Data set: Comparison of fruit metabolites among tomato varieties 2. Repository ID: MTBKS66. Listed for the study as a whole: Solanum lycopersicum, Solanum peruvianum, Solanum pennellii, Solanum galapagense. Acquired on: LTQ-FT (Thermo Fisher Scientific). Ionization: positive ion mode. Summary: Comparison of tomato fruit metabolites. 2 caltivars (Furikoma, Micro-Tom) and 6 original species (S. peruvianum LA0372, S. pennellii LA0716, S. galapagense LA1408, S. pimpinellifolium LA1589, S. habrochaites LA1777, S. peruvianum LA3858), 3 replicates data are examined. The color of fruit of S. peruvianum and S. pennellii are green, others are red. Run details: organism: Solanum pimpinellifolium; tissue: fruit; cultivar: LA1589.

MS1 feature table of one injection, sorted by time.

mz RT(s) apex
664.115 417 1.2e5
308.091 419 2.3e6
440.175 419 4.7e5
630.180 419 4.1e5
655.153 419 1.1e5
159.113 420 3.7e5
366.284 420 1.0e5
810.411 448 2.1e5
235.181 453 1.6e5
609.279 454 4.0e5
150.058 454 1.1e5
235.180 457 1.9e5
230.990 469 1.6e5
235.180 472 1.6e5
230.990 474 1.5e5
423.017 476 1.0e5
230.990 477 1.4e5
423.017 479 9.8e4
235.180 481 1.5e5
210.061 481 9.5e4
234.061 488 1.9e5
230.990 493 1.2e5
234.061 495 1.6e5
210.061 499 9.7e4
235.180 503 1.6e5
230.990 504 1.1e5
235.181 511 1.7e5
230.990 516 9.8e4
235.180 525 1.9e5
235.180 537 1.8e5
235.181 547 1.8e5
235.180 570 1.9e5
171.076 570 9.6e4
259.092 575 1.9e5
171.076 575 1.1e5
259.092 585 1.8e5
235.180 585 1.8e5
810.413 587 2.0e5
235.180 589 1.8e5
244.092 591 9.4e4
171.076 595 1.0e5
235.180 597 1.8e5
308.090 599 3.2e6
348.070 599 5.7e5
191.085 599 1.6e5
189.069 599 1.0e5
500.117 601 2.2e5
150.058 601 1.5e5
308.093 601 9.4e4
171.076 602 1.5e5
234.061 606 1.7e5
210.061 606 9.8e4
322.076 608 4.5e5
234.061 609 3.4e5
171.076 609 1.5e5
193.034 609 1.5e5
385.061 609 1.2e5
235.181 611 1.2e5
193.034 613 1.1e5
234.061 615 1.5e5
322.077 617 3.3e5
235.180 635 1.8e5
235.180 642 1.7e5
171.076 649 2.2e5
259.092 652 7.4e5
171.076 654 2.6e5
610.283 654 1.4e5
235.180 671 1.7e5
182.081 673 1.0e5
173.128 679 1.2e5
182.081 683 1.1e5
173.128 686 1.8e5
364.064 688 1.2e5
182.081 690 1.3e5
173.128 699 1.3e5
286.103 700 1.4e5
188.055 700 1.1e5
245.077 702 2.3e5
284.099 702 1.4e5
245.077 704 2.5e5
432.124 704 2.5e5
235.180 704 1.7e5
188.055 704 1.6e5
369.129 704 1.0e5
319.149 708 7.0e5
398.201 708 3.4e5
132.102 710 9.6e4
173.128 712 7.7e5
223.107 718 1.4e5
182.081 721 6.7e5
223.107 721 6.5e5
188.055 721 1.3e5
369.128 723 1.4e6
556.176 723 2.4e5
188.055 726 2.6e5
356.137 728 2.9e5
455.151 729 1.8e5
268.104 731 9.5e5
235.180 731 1.4e5
173.128 734 1.0e6
284.098 736 3.0e5
173.129 741 2.5e5
235.180 741 1.8e5
284.094 746 9.8e4
284.098 747 4.7e6
567.190 747 7.2e5
464.158 756 3.4e5
480.153 757 1.5e5
235.180 765 2.2e5
235.181 772 2.0e5
538.127 774 2.9e5
812.275 774 1.9e5
294.118 775 1.9e5
277.092 777 1.6e6
553.177 777 2.5e5
278.095 777 1.8e5
277.093 782 2.8e5
342.141 789 1.0e5
812.274 796 3.4e5
370.153 801 2.2e5
370.153 804 1.6e5
542.201 806 4.2e5
434.148 806 9.6e4
650.222 807 1.3e5
666.217 816 1.1e5
374.108 816 1.0e5
235.181 820 2.3e5
650.222 822 2.5e5
380.148 823 9.3e5
680.233 828 1.7e5
380.032 833 9.5e4
235.180 835 2.5e5
286.074 835 1.1e5
272.095 842 2.2e5
235.181 843 2.3e5
166.086 846 2.5e5
382.170 848 1.4e5
208.116 848 9.9e4
166.086 852 1.7e6
547.248 852 6.4e5
167.089 852 2.0e5
207.112 853 3.3e6
166.087 853 2.4e5
331.164 853 1.0e5
166.086 855 2.1e6
207.110 855 1.6e5
414.284 855 9.8e4
524.181 858 1.2e5
207.113 860 7.9e5
359.103 862 1.3e5
394.164 862 1.1e5
272.095 863 2.5e5
207.113 863 2.4e5
302.105 865 1.4e5
272.095 866 3.8e5
235.180 870 2.5e5
380.032 870 9.9e4
302.106 885 2.1e5
251.139 886 1.6e5
165.167 886 1.0e5
589.270 890 1.3e5
295.139 891 2.2e5
281.160 891 1.8e5
718.201 893 2.3e5
291.107 900 4.3e5
517.155 900 1.1e5
291.108 903 1.7e5
718.201 905 5.8e5
376.038 910 3.3e5
235.180 910 2.8e5
822.303 910 2.5e5
380.032 913 9.5e4
458.159 916 1.0e6
394.164 919 3.5e5
718.201 924 2.9e5
394.164 924 2.3e5
810.413 924 2.2e5
376.039 927 3.0e5
488.169 929 5.4e5
376.039 934 3.2e5
595.223 934 2.2e5
363.092 939 2.9e5
298.097 946 1.0e5
904.265 948 2.9e5
378.035 949 3.5e5
376.039 949 3.5e5
235.180 949 3.0e5
810.915 949 2.0e5
904.265 956 3.5e5
376.039 960 3.4e5
235.180 960 3.2e5
457.155 960 2.1e5
598.234 960 1.2e5
575.255 967 2.8e5
904.265 969 4.1e5
376.039 969 2.7e5
376.038 972 3.4e5
380.032 972 1.0e5
235.181 974 2.9e5
205.097 978 2.8e5
205.097 983 3.4e6
593.233 983 2.0e5
775.211 983 1.1e5
246.123 984 1.8e6
409.187 984 4.1e5
547.192 984 2.1e5
607.249 984 1.1e5
639.222 984 9.5e4
205.097 986 2.9e6
813.292 986 1.1e6
977.304 986 2.3e5
246.124 987 8.9e5
649.297 987 5.3e5
376.038 987 3.6e5
457.156 987 1.0e5
773.214 989 5.0e5
445.207 989 2.1e5
266.158 996 9.6e4
265.155 998 7.7e5
689.229 1003 2.4e5
362.145 1003 1.9e5
345.118 1003 1.6e5
609.240 1004 3.3e5
378.035 1011 3.5e5
235.181 1011 3.0e5
325.149 1013 1.2e5
556.148 1014 1.1e6
556.139 1014 1.7e5
411.114 1016 3.4e5
543.156 1016 1.9e5
684.235 1016 1.4e5
378.035 1023 3.4e5
380.033 1023 9.6e4
597.182 1025 2.4e5
387.092 1025 2.2e5
474.261 1027 1.3e5
556.148 1028 1.8e6
556.139 1028 2.8e5
556.157 1030 1.0e5
757.219 1032 1.7e6
295.129 1032 1.2e5
413.203 1035 1.5e5
597.182 1037 5.4e5
235.181 1037 2.9e5
435.129 1037 2.7e5
343.102 1039 8.8e5
549.255 1039 3.8e5
343.103 1041 9.8e5
685.198 1041 6.4e5
411.114 1041 1.3e5
611.162 1043 1.7e5
761.251 1047 7.6e5
202.134 1047 1.3e5
217.155 1047 1.0e5
597.182 1051 6.4e5
435.129 1051 2.9e5
377.108 1052 2.1e5
487.193 1054 1.5e5
614.804 1062 1.1e6
1228.608 1062 1.1e6
772.452 1062 1.0e6
1229.111 1062 5.1e5
820.906 1062 2.5e5
819.740 1062 1.5e5
533.777 1062 1.3e5
457.157 1062 1.1e5
610.399 1062 9.7e4
742.216 1064 1.2e6
985.416 1064 1.4e5
235.181 1065 2.9e5
767.301 1068 1.3e5
355.102 1070 5.7e6
356.103 1070 1.3e5
372.130 1071 1.1e5
726.226 1071 1.0e5
685.192 1076 4.7e5
355.103 1077 8.3e5
307.177 1077 2.6e5
307.176 1079 2.4e5
492.187 1082 1.3e5
653.208 1086 9.9e5
327.108 1086 1.3e5
415.124 1088 3.5e5
344.134 1088 1.5e5
206.081 1088 1.2e5
491.213 1090 9.4e4
235.181 1092 3.3e5
378.036 1094 3.6e5
447.187 1095 1.6e5
353.087 1097 3.6e5
235.181 1099 2.9e5
435.130 1101 9.2e5
597.183 1101 7.0e5
435.124 1101 1.3e5
235.181 1102 3.3e5
353.089 1102 1.2e5
773.455 1102 1.1e5
814.466 1106 1.0e6
635.811 1106 1.0e6
1270.627 1106 6.6e5
848.418 1106 1.5e5
772.455 1108 4.0e5
614.806 1108 3.9e5
378.037 1108 2.7e5
1228.618 1108 1.6e5
790.464 1111 1.0e6
623.811 1111 9.6e5
846.904 1111 5.6e5
609.287 1111 2.3e5
628.409 1111 1.8e5
632.324 1111 1.2e5
447.188 1113 1.4e5
341.124 1117 1.1e5
373.114 1117 1.0e5
387.202 1119 3.4e5
431.119 1121 1.2e5
613.178 1123 1.3e5
451.124 1123 1.1e5
235.181 1125 3.1e5
609.283 1131 3.0e5
429.103 1133 1.3e5
716.836 1139 1.3e5
695.367 1140 1.1e6
415.125 1140 1.5e5
743.205 1142 1.7e6
635.810 1144 3.2e5
1270.622 1144 1.4e5
814.464 1146 3.4e5
716.836 1150 7.7e5
976.517 1150 6.9e5
1432.682 1150 3.3e5
411.115 1150 1.6e5
597.183 1153 3.5e5
304.249 1153 1.3e5
235.181 1157 3.6e5
812.448 1159 6.5e5
634.803 1159 5.8e5
504.188 1159 4.4e5
1268.608 1159 3.7e5
394.097 1159 3.1e5
644.815 1160 1.3e6
832.477 1160 9.6e5
853.418 1160 1.6e5
650.818 1162 2.0e5
142.097 1166 1.1e5
635.810 1170 3.0e6
1273.631 1170 4.2e5
457.157 1170 3.6e5
832.356 1170 2.9e5
554.784 1170 2.8e5
1272.070 1170 2.7e5
1270.686 1170 1.7e5
539.619 1170 1.1e5
1270.620 1172 1.0e7
1271.126 1172 6.4e6
814.465 1172 2.4e6
1270.562 1172 1.9e6
1271.298 1172 1.0e6
847.417 1172 8.5e5
1270.882 1172 4.4e5
832.363 1172 3.1e5
269.812 1172 9.5e4
652.409 1174 3.3e5
814.442 1174 2.6e5
644.325 1174 1.8e5
142.098 1174 1.6e5
411.115 1179 3.0e5
580.162 1179 1.0e5
521.130 1183 1.2e6
683.184 1183 9.2e5
521.122 1183 1.7e5
700.212 1185 1.2e5
534.785 1187 6.2e5
235.181 1187 3.3e5
373.114 1187 1.6e5
594.403 1187 1.1e5
727.209 1188 3.6e6
612.413 1188 3.4e5
1068.566 1188 2.2e5
533.261 1188 1.8e5
543.298 1188 1.7e5
551.142 1188 1.4e5
1003.408 1194 2.6e5
525.779 1194 1.0e5
599.197 1196 2.4e6
523.139 1196 3.8e5
599.186 1198 3.7e5
473.203 1203 4.6e5
611.161 1206 6.0e6
611.150 1206 9.0e5
1221.333 1206 1.8e5
202.090 1206 1.1e5
1050.558 1208 2.6e5
525.780 1208 2.6e5
594.404 1208 1.7e5
1207.342 1210 1.1e5
597.182 1211 1.6e6
202.090 1211 4.3e5
598.186 1211 3.8e5
235.181 1213 3.0e5
